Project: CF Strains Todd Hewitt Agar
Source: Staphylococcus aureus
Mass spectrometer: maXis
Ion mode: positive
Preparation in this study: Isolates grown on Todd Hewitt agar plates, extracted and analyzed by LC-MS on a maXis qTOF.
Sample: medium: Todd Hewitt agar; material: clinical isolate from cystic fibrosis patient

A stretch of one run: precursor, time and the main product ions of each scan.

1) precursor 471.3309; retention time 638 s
mz,intensity
93.0764,8
113.0570,10
133.9807,8
148.9542,7
157.1006,10
175.0132,11
175.0369,8
176.0588,6
184.8885,11
193.9729,6
208.0804,12
238.1183,6
255.1650,10
290.1993,10
297.1694,10
299.1225,6
317.0520,7
329.1795,7
330.1794,8
332.2126,11
353.2538,7
357.0676,12
362.0206,7
369.2161,7
395.1020,7
408.1931,11
411.1868,7
413.1967,7
427.3540,7
429.2997,10
431.3331,8
452.4304,6
468.4086,8
469.3404,8
469.3827,25
471.3288,100

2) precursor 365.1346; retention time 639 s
mz,intensity
85.1017,37
112.0821,70
158.9668,58
172.1708,100
184.8932,62
185.8824,55
206.0971,44
244.2174,62
260.7417,75
270.2743,62
275.7992,67
284.2954,42
293.0766,66
298.1045,42
324.3271,58
337.1901,75
349.3174,67
363.1927,71
363.3215,58
365.1333,74

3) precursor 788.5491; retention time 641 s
mz,intensity
100.0749,41
115.0760,31
159.0977,35
161.0923,34
181.0847,39
181.9471,32
186.1271,37
236.1284,43
245.0889,35
305.1519,34
339.1324,28
346.1644,29
356.1589,39
358.9481,32
386.2064,28
386.9881,28
387.0976,34
452.8362,38
457.2591,29
472.8633,28
497.8466,32
564.4896,31
575.4766,31
587.6146,36
588.5643,51
591.3407,29
620.5032,28
706.4890,28
727.5133,48
728.5212,30
729.5910,29
785.5303,31
786.0300,100
786.2020,28
786.5361,66
788.5551,61

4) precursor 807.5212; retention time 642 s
mz,intensity
87.0421,19
130.1564,14
133.0916,16
165.9244,16
175.1288,14
199.1062,16
208.8782,13
215.1651,19
247.0972,13
261.1660,15
283.1176,12
286.0722,15
293.0982,12
302.9646,12
309.0990,17
314.1934,13
323.9774,13
335.1901,13
353.2199,15
362.3570,13
367.1695,14
391.2663,15
394.2526,15
399.2259,14
467.1940,13
491.3700,13
522.4227,15
524.5150,12
544.4741,13
634.3857,13
638.5584,13
639.4529,12
667.9342,14
805.5058,25
805.5729,22
807.5214,100

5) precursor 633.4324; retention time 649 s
mz,intensity
107.9665,12
121.0698,20
129.0565,12
157.1279,15
190.9749,14
191.0985,14
199.1510,17
216.9212,13
226.9452,11
227.1130,12
239.0949,16
244.8493,12
276.9899,13
284.2929,12
291.2329,23
331.1298,13
337.9619,14
352.2156,11
357.1349,12
371.1895,12
427.1442,11
436.2432,12
465.2406,15
467.1962,14
473.4513,11
479.3131,11
497.3764,11
521.3062,39
522.3081,11
568.4402,13
577.3632,19
606.3808,15
631.3549,13
631.4117,31
631.5166,20
633.4316,100

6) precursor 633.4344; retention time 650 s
mz,intensity
87.0442,8
125.0839,8
129.0546,9
133.1012,9
161.1357,8
162.0530,8
175.0346,9
223.0635,8
226.9459,8
237.1565,10
238.9816,7
241.0697,7
255.1179,8
325.9565,7
341.0286,8
341.2672,7
344.8535,7
354.1668,8
374.8110,7
391.1613,6
399.2112,7
459.4664,8
465.2227,7
466.0248,8
467.2175,7
499.9259,8
521.3093,10
522.3181,7
523.3243,7
524.3173,7
559.3453,9
563.3723,8
573.4769,7
630.5430,7
631.4155,21
633.4327,100

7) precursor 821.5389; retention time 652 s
mz,intensity
157.1255,16
161.1199,12
172.1088,12
216.9360,12
229.1428,18
233.1777,12
265.1096,12
281.1045,22
283.1169,30
287.3043,13
294.1737,19
320.8757,12
323.2838,11
324.1279,16
367.1295,12
371.1575,11
371.2203,14
378.0847,18
379.1833,12
437.2073,12
477.3120,13
495.2759,12
502.5195,12
548.8528,14
595.2679,15
705.4276,12
748.7778,12
757.5466,13
761.5139,12
817.5601,32
818.5676,18
818.6613,14
819.5246,40
819.5616,28
819.6034,16
821.5405,100

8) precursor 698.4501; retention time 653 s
mz,intensity
99.0788,57
120.9690,62
135.0987,57
139.0365,52
139.1490,54
145.0826,57
186.1235,57
195.1481,55
197.1108,58
215.1560,52
226.9496,100
229.1409,74
244.1618,66
267.0845,61
271.0432,65
299.0563,55
312.3117,63
355.2471,62
357.0704,54
379.2249,69
380.2398,80
429.2701,57
455.3303,56
464.6931,57
473.0525,54
528.3087,55
559.5118,84
561.4979,59
587.5508,56
633.4354,77
634.9705,53
639.0797,60
645.3847,57
646.3824,57
695.4537,63
696.4719,57

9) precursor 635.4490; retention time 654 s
mz,intensity
117.0906,5
123.1193,4
165.0781,4
176.0668,4
224.0677,5
242.0765,4
291.2300,6
298.2361,4
311.2911,4
327.2384,4
332.8325,4
354.2634,5
354.3307,4
355.0870,4
391.1644,4
391.2117,5
409.1776,7
411.1957,4
412.2089,4
429.6627,5
459.2809,4
465.2560,4
465.5262,4
467.1966,5
467.2580,4
487.3638,4
521.3093,11
523.3243,33
524.3301,7
573.4758,5
620.4590,4
631.9203,4
632.3701,4
633.2353,4
633.4327,51
635.4516,100

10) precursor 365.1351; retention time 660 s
mz,intensity
65.0253,58
90.9750,65
93.0671,53
129.0613,80
133.1034,48
162.0479,51
165.0936,60
171.8484,60
179.0736,35
183.1830,93
280.1725,57
324.3253,38
331.1559,43
343.0652,38
348.1689,40
363.1530,100
365.1331,62

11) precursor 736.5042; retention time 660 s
mz,intensity
111.0413,14
120.9695,12
125.0571,12
132.1419,13
157.1194,13
164.0099,16
165.0936,13
175.9721,15
193.0927,28
195.0184,15
210.0756,14
215.1627,12
221.0742,17
240.0933,26
245.0894,14
245.1143,14
255.0934,14
257.0965,24
267.0337,14
280.1192,14
294.1857,13
311.3231,14
391.3144,15
394.7155,14
456.9668,13
497.0052,13
509.3257,12
561.3307,13
624.3630,13
636.4568,15
673.4713,23
732.5188,18
733.4899,51
733.6483,14
734.5094,73
736.5018,100

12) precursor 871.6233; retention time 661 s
mz,intensity
115.0747,34
117.0904,32
118.0984,41
156.0984,29
157.1009,34
157.1269,44
175.1317,29
186.1235,100
214.1346,39
215.1499,47
231.1547,40
244.1661,33
260.9325,34
264.1891,32
273.1811,73
273.7018,37
298.2915,33
302.2218,32
342.8848,28
353.2506,28
371.2937,34
389.2512,33
405.2951,28
407.2964,30
476.8453,32
553.3899,30
673.1658,32
700.9269,28
786.5384,28
786.9622,38
793.5284,29
795.5289,31
809.6816,35
865.7438,28
868.2491,29
869.5734,35

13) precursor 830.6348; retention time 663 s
mz,intensity
87.0509,13
148.1119,11
186.1349,16
200.1288,12
216.9338,12
217.1300,12
218.9353,14
233.2398,12
256.1780,10
273.2046,10
290.1927,13
302.1944,13
325.1539,10
334.1813,10
335.1878,10
339.1346,11
444.5055,11
453.3382,10
471.4197,13
536.8673,10
574.4260,11
656.4765,13
689.4229,12
699.1135,11
719.5131,11
752.4366,11
767.0506,11
769.5854,15
770.6086,12
771.7101,12
774.6106,13
785.0881,11
794.1099,13
827.6840,10
828.6183,14
830.6320,100

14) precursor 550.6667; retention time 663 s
mz,intensity
119.0939,9
135.1317,9
158.9762,9
165.9363,9
173.1423,13
199.1260,13
216.9426,9
229.1801,13
245.1406,12
255.1259,9
256.1878,10
263.2083,11
288.0092,10
298.3598,11
310.1987,11
313.2048,63
314.2030,10
327.2112,9
379.2296,9
391.2786,10
393.0384,11
433.2691,11
438.3073,10
453.8166,9
457.3215,13
459.4709,11
461.3692,10
463.3013,16
502.3189,10
507.0396,12
530.3875,9
534.2082,13
547.3326,9
547.4509,11
548.4661,12
550.6682,100

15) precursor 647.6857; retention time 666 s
mz,intensity
103.0917,8
110.8410,7
124.1328,8
147.1024,9
149.1158,13
163.1288,7
165.1181,12
179.1390,8
183.1396,8
183.1584,9
193.1208,21
194.1271,8
204.1458,8
211.1370,12
219.0001,7
229.1536,19
230.1646,11
285.0247,7
286.2500,19
305.2649,7
363.3068,8
388.4301,7
434.4507,10
445.4297,11
446.3870,8
463.4769,8
474.5257,8
475.4680,13
490.5480,16
535.5247,22
536.5245,16
587.6489,8
612.0873,8
645.6473,7
645.7188,20
647.6865,100

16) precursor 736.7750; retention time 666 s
mz,intensity
131.0836,16
159.0232,16
168.9521,19
180.0876,17
195.1674,17
200.1936,20
237.1652,16
238.1696,25
239.1803,75
239.2316,19
240.1824,35
241.1853,23
257.1968,23
258.1958,26
268.2470,19
282.2822,22
287.3018,17
305.9661,21
330.3618,18
351.8600,22
353.3534,18
361.2533,17
389.3925,18
451.4108,20
547.5643,17
564.5662,17
598.1190,20
675.7258,17
689.6513,19
694.6956,20
725.3216,23
733.7572,58
734.7507,39
734.8118,17
735.2138,17
736.7654,100

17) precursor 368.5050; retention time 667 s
mz,intensity
108.9736,23
151.1810,27
162.0882,43
176.1076,43
183.2291,100
184.2087,50
189.1252,48
198.2275,34
231.1501,31
237.8570,34
239.0451,33
239.1989,43
243.9886,33
261.3260,42
298.0124,31
312.3837,31
317.7832,22
324.4025,71
325.4010,31
329.1896,25
349.4154,22
354.3326,30

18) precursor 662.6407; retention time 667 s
mz,intensity
117.1148,9
155.0730,10
176.1049,9
177.1460,10
186.1648,9
203.1789,12
243.1819,11
247.8860,13
266.7826,8
277.2355,10
291.9379,12
298.2664,9
302.0795,10
308.2546,9
308.8727,10
311.3620,11
333.0170,9
336.2690,10
338.2364,10
391.2885,9
417.3542,9
420.3984,10
420.4426,9
421.4063,9
429.4178,11
438.3504,9
466.4125,10
478.4427,12
495.3761,8
550.4919,28
551.4891,10
555.6440,9
625.1981,9
659.6259,9
659.6816,9
662.6447,100

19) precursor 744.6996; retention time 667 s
mz,intensity
99.1006,10
117.1212,8
137.1372,7
185.0137,7
200.1636,8
205.1533,7
215.1944,7
252.1455,9
269.1584,8
280.2195,7
282.8816,9
290.7671,8
302.2696,11
306.2020,9
308.2148,9
309.2187,9
313.2628,8
313.3473,10
345.2932,7
350.0084,8
350.1982,8
350.3395,7
371.9639,7
413.2458,8
415.3542,8
491.3310,8
498.5095,7
500.5179,8
505.4374,10
567.9761,8
599.0703,7
680.6147,7
701.5779,8
741.7646,9
742.6860,18
744.6999,100

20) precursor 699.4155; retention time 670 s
mz,intensity
87.0518,13
123.0138,15
139.0771,12
163.0186,19
190.8986,14
200.1236,14
203.1298,13
215.1425,16
217.2031,15
217.9274,14
219.1028,13
230.9918,12
262.9695,12
311.2930,27
313.3119,15
329.2417,16
333.1054,13
339.3311,15
379.2540,16
443.3150,18
451.0035,14
452.2836,15
454.3448,15
481.2970,12
491.8120,14
494.8586,12
507.3273,14
514.2739,14
532.2346,14
533.1476,12
574.3440,14
582.2269,13
601.4062,13
675.4689,15
697.4388,18
699.4175,100

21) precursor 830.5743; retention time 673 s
mz,intensity
80.9450,4
132.0979,4
175.0311,4
176.0636,4
200.1197,3
215.1618,4
226.1638,3
233.1769,4
260.1581,5
270.1537,4
271.1609,4
277.0911,3
290.9474,3
334.1654,11
335.2162,4
350.2105,3
352.1752,9
359.0490,3
389.1921,3
489.3701,4
497.2646,3
518.0779,4
538.3765,5
549.4849,4
615.4808,4
649.4183,3
654.9469,3
717.0468,3
746.5038,4
768.5446,4
770.5491,11
771.5527,11
775.5349,3
827.7718,3
828.5587,9
830.5743,100

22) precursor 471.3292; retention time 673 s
mz,intensity
90.9841,15
104.9716,17
107.9663,10
151.8647,10
165.0929,9
172.1176,26
176.0583,10
176.9008,10
184.9704,14
191.8987,10
200.9727,15
201.0431,13
208.2089,13
223.0980,9
230.2781,10
267.0943,8
273.0334,17
288.1803,13
299.1251,10
307.1060,8
315.1920,11
321.0956,11
329.1570,8
336.8109,9
367.2352,11
371.1641,23
380.2631,13
425.3120,14
434.9022,11
466.1942,13
468.5364,16
469.3215,13
469.3981,13
471.3270,100

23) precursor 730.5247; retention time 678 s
mz,intensity
87.0441,11
89.0587,15
111.0475,10
158.9670,10
161.0446,11
170.9712,9
177.1176,9
195.1099,11
225.1553,10
250.1426,21
250.1978,12
291.8749,9
293.1767,19
294.1767,14
302.1698,9
302.8890,10
303.9556,11
330.1581,9
341.3403,12
343.9972,9
371.1503,9
431.2675,9
437.8315,12
447.2869,9
497.3490,10
517.4511,10
550.3168,9
619.3905,13
647.4213,15
673.9446,10
686.4418,10
723.7778,10
727.4748,24
727.9634,25
728.4919,11
730.5225,100

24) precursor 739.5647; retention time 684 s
mz,intensity
87.0495,21
89.0604,23
121.0633,36
215.1622,20
218.9226,20
242.1165,19
243.1569,21
251.0912,20
258.1521,19
290.1415,22
293.1800,22
301.8515,20
308.1476,100
309.1515,30
336.1407,20
348.1385,20
380.3298,19
433.9750,18
447.9086,19
569.3032,19
570.3740,29
575.4246,26
576.4281,41
628.4714,19
630.3912,23
632.4169,34
670.9579,20
675.3582,20
682.4957,19
735.4471,24
735.4904,29
736.4737,46
736.5390,28
737.4497,28
737.5083,40
739.5550,82

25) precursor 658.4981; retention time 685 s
mz,intensity
123.9429,5
158.1332,5
166.0904,5
179.0700,5
206.1485,5
218.9160,6
225.0743,6
226.9505,5
227.0942,6
312.0373,5
325.1080,5
332.6860,5
376.4654,6
377.2063,6
389.2583,9
414.2139,11
416.2515,5
432.2346,10
434.2529,13
448.1680,5
462.2959,5
499.1764,5
526.6826,5
534.9404,5
544.3568,19
545.3621,6
546.3748,31
547.3781,8
549.3433,9
600.4423,5
601.4370,5
615.4456,5
655.4346,5
656.4819,80
656.5648,6
658.4998,100

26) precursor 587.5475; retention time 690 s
mz,intensity
117.0914,15
134.0243,12
145.0879,11
148.0007,11
158.9623,10
161.0191,32
162.0550,11
176.0745,16
185.2331,11
199.1510,19
216.9219,17
233.9158,11
247.1721,12
251.0155,12
267.1565,14
311.2873,11
313.2686,14
321.1640,11
328.8259,14
346.2863,12
360.1768,12
366.9693,11
377.3079,13
386.1750,12
393.9843,15
412.4410,13
414.2598,12
472.3489,10
476.3408,11
499.0092,14
527.0265,11
547.3167,13
584.6017,12
584.8950,11
585.4778,12
587.5447,100

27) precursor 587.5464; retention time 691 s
mz,intensity
82.9463,12
90.9729,13
107.9665,15
108.0553,13
158.9641,12
161.0645,11
200.0835,11
218.9284,16
283.2581,12
284.8127,13
291.2260,14
313.0645,11
316.8641,15
323.3086,15
327.9433,11
340.3597,12
351.1977,11
354.9780,11
359.1852,13
359.2116,13
403.2077,11
412.1907,11
422.9636,15
439.1544,12
445.2661,11
485.3422,13
501.9399,12
516.3383,13
527.4053,12
529.7957,12
531.3892,12
536.2394,17
552.2948,11
585.3133,14
585.4912,26
587.5497,100

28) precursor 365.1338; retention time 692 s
mz,intensity
90.9801,52
156.9878,61
162.9972,55
175.0361,60
184.8906,60
226.2142,100
248.1316,41
249.2163,99
319.1673,77
324.3252,47
349.3173,75
363.1924,73
363.2189,55
365.1365,68

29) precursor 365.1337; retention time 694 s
mz,intensity
90.9762,59
96.0368,18
107.9618,56
137.1346,60
146.0730,29
155.1152,21
161.0183,100
183.1906,58
184.1732,36
184.8860,40
211.0317,36
236.0936,45
246.1095,44
265.1089,39
279.0696,29
289.1353,35
305.1747,44
306.2591,21
321.2194,27
324.3251,40
349.3172,46
350.3062,44
363.1617,39
363.2375,41
363.2640,32

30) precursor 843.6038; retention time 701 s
mz,intensity
80.9485,17
117.0889,15
124.0846,14
148.9512,13
159.9634,13
200.1250,15
203.1256,10
207.1801,10
239.1706,12
331.2010,10
346.1705,10
351.1407,11
351.2253,14
389.2740,11
392.9341,11
442.9103,15
474.9085,11
476.3002,15
487.3354,12
514.9869,10
563.3877,13
574.9597,10
595.9982,12
599.4587,11
603.4662,13
620.2881,13
666.5507,13
756.9457,14
761.6018,25
783.5988,10
833.5517,11
839.7214,11
840.5569,15
840.6301,12
840.8336,11
843.6030,100

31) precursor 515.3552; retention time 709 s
mz,intensity
134.0617,7
205.0866,9
215.0872,7
237.1537,9
256.2584,11
283.2591,9
291.7736,5
336.8275,9
339.7818,7
341.1867,13
350.8788,5
351.8103,12
362.6573,9
411.2565,11
412.2730,7
446.2289,12
447.2415,6
457.0099,9
466.2612,10
469.3182,6
470.3093,7
470.3669,8
471.3014,5
471.3316,9
473.2665,8
483.5414,11
503.7339,12
513.4154,22
513.5235,8
515.3544,100

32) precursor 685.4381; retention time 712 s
mz,intensity
99.1189,14
175.0321,19
176.0674,19
177.1143,14
221.0816,15
227.9503,16
242.9407,14
243.2972,18
244.1165,13
277.2125,13
282.0926,14
299.0613,13
300.0626,19
327.8616,13
343.1207,13
359.0285,14
362.0782,13
372.1641,20
380.7459,15
383.3687,20
386.6648,13
419.0208,13
466.3168,14
467.3347,18
530.3558,16
583.0042,14
586.4364,13
587.4478,13
641.4069,14
667.5151,18
672.9137,15
683.0071,13
683.4395,47
683.5598,13
683.6225,37
685.4446,100

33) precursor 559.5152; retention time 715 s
mz,intensity
67.0149,9
90.9745,15
110.0333,14
125.0187,11
133.0889,14
151.1477,10
158.9636,15
166.1033,15
167.0705,10
177.0620,9
184.8892,11
217.9231,10
218.9161,14
226.9510,29
239.0201,9
252.8828,12
264.2653,10
284.2754,11
286.9934,10
333.9492,10
337.9791,11
345.1913,11
359.1391,11
393.3284,10
404.8448,14
407.8102,10
425.1362,11
444.3215,10
457.2900,11
471.3328,10
479.3073,10
503.3157,15
515.3179,14
521.5719,10
557.2941,12
559.5192,100

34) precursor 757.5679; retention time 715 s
mz,intensity
115.0757,14
123.0924,11
130.1628,10
135.1124,12
145.0851,10
173.0222,13
176.1321,12
177.1149,11
184.0737,10
203.1313,12
208.9581,11
216.9224,12
226.9527,19
233.1730,10
245.2905,11
255.1577,13
273.1415,14
282.2011,11
297.2985,13
303.2648,11
326.2131,12
330.3010,11
336.9749,14
360.9912,11
379.2478,10
380.0224,10
417.2500,14
434.2968,12
515.5918,12
619.5162,10
628.4446,13
649.4178,10
669.4282,10
691.5132,10
755.6156,10
757.5694,100

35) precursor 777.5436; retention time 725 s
mz,intensity
90.9783,14
113.0714,18
114.9392,14
127.1145,14
200.1166,20
200.9499,20
201.0601,15
206.9083,16
216.9258,14
221.0820,18
237.1475,17
249.1474,15
257.1015,15
285.0960,20
315.1881,17
342.1729,14
353.0582,14
369.8987,16
381.7372,16
382.3394,16
391.2755,15
413.1870,18
439.1823,14
507.1157,19
521.3857,14
536.6338,15
606.3901,14
663.4576,15
668.4152,16
715.5031,21
717.5247,24
719.3954,17
773.6479,17
774.5998,16
775.5309,41
777.5458,100

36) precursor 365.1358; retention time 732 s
mz,intensity
90.9804,72
107.0841,79
126.8952,100
128.1434,60
133.0983,65
158.9646,54
162.9995,69
233.1925,73
249.1824,52
253.1394,60
278.1620,61
299.1460,55
305.1585,45
307.0958,74

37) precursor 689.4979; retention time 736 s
mz,intensity
51.9155,12
128.9531,9
163.0060,10
168.0392,9
204.0545,9
216.9338,11
221.0699,9
226.9571,18
243.9427,9
244.9559,11
302.2982,9
313.2240,11
354.8333,9
371.1601,15
417.1024,9
417.2486,10
439.1519,10
445.1796,9
487.2861,9
512.3367,10
519.4391,9
533.4324,9
550.8822,10
553.3812,9
559.8817,13
575.4404,10
577.3694,32
627.5519,9
632.3618,9
648.2877,15
649.5583,10
685.4357,13
686.4420,22
687.4499,12
687.4659,17
689.4984,100

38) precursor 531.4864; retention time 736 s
mz,intensity
90.9751,28
135.0041,29
144.0797,12
149.1318,10
158.9626,18
162.0531,12
176.0277,14
197.1677,13
200.9512,14
226.9460,11
226.9670,18
228.9178,19
240.8477,14
242.8510,12
260.0634,12
282.8110,14
283.1120,11
290.1832,13
300.1074,10
336.9916,11
355.0872,17
361.1559,15
361.9006,10
377.2398,14
389.2845,11
417.4030,12
454.7899,14
467.2017,21
467.2318,17
483.4015,16
485.2565,10
525.3321,12
529.4023,22
529.4451,26
529.4895,23
531.4870,100

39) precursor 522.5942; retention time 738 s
mz,intensity
124.0876,18
132.9865,13
158.9648,11
165.0988,18
192.0483,14
216.9212,23
218.9202,12
226.9489,11
237.0126,16
252.8790,12
259.1566,13
280.1626,12
282.2728,13
287.1465,12
307.1527,12
308.3663,11
315.0135,11
317.2225,13
342.1895,14
353.0751,12
355.8709,13
357.1471,12
366.2205,15
381.3860,14
384.1941,10
387.0008,11
427.2151,14
442.9799,12
444.1647,12
456.0410,13
463.2480,11
483.3775,11
519.3382,10
519.4069,11
520.5810,13
522.5981,100

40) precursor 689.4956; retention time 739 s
mz,intensity
87.0441,5
155.1064,5
173.1250,5
216.9183,5
226.9495,4
243.9360,5
255.1112,5
269.1688,4
279.2347,4
280.9051,5
283.2661,5
304.1427,5
309.2793,4
329.2015,5
341.1824,4
412.1753,4
465.2430,15
467.2008,5
467.2696,6
525.8506,5
546.4436,5
549.4823,4
550.5176,6
551.5015,4
577.3716,13
578.3767,11
579.3867,6
597.6135,5
601.2151,5
647.3729,5
648.3674,4
683.5880,5
686.4432,5
687.4437,5
687.8202,5
689.4969,100
